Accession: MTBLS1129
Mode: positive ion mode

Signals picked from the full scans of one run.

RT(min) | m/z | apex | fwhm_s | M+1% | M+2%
0.31 | 159.560 | 6.8e3 | 2 | - | -
0.31 | 73.531 | 6.6e3 | 2 | - | -
0.31 | 152.036 | 6.2e3 | 2 | - | -
0.31 | 195.993 | 5.8e3 | 1 | - | -
0.31 | 282.064 | 5.5e3 | 2 | - | -
0.31 | 83.014 | 4.9e3 | 2 | - | -
0.31 | 342.104 | 1.2e4 | 1 | - | -
0.31 | 298.189 | 8.0e3 | 2 | - | -
0.32 | 299.042 | 2.3e4 | 1 | - | -
0.32 | 337.173 | 2.0e4 | 1 | - | -
0.32 | 188.175 | 8.8e3 | 2 | - | -
0.32 | 171.149 | 4.8e3 | 4 | - | -
0.32 | 437.112 | 3.1e4 | 1 | - | -
0.32 | 169.094 | 2.0e4 | 1 | - | -
0.32 | 389.023 | 1.9e4 | 2 | - | -
0.32 | 627.200 | 5.0e3 | 1 | - | -
0.32 | 309.167 | 4.4e3 | 2 | - | -
0.33 | 391.117 | 3.3e4 | 1 | - | -
0.33 | 189.159 | 2.3e4 | 1 | - | -
0.33 | 336.848 | 2.3e4 | 1 | - | -
0.33 | 436.948 | 2.2e4 | 1 | - | -
0.33 | 361.002 | 1.8e4 | 1 | - | -
0.33 | 442.966 | 1.7e4 | 2 | - | -
0.33 | 304.894 | 1.5e4 | 1 | - | -
0.33 | 491.052 | 1.2e4 | 1 | - | -
0.33 | 488.959 | 1.2e4 | 1 | - | -
0.33 | 200.042 | 1.1e4 | 1 | - | -
0.33 | 178.058 | 9.1e3 | 2 | - | -
0.33 | 484.043 | 8.1e3 | 2 | - | -
0.33 | 322.868 | 7.9e3 | 1 | - | -
0.33 | 403.147 | 6.4e3 | 2 | - | -
0.33 | 327.055 | 6.4e3 | 1 | - | -
0.33 | 640.911 | 5.8e3 | 2 | - | -
0.33 | 624.935 | 4.3e3 | 2 | - | -
0.33 | 442.802 | 3.4e4 | 1 | - | -
0.33 | 358.838 | 2.3e4 | 1 | - | -
0.33 | 387.010 | 2.2e4 | 1 | - | -
0.33 | 219.083 | 2.1e4 | 1 | - | -
0.33 | 233.987 | 1.8e4 | 1 | - | -
0.33 | 124.922 | 1.4e4 | 1 | - | -
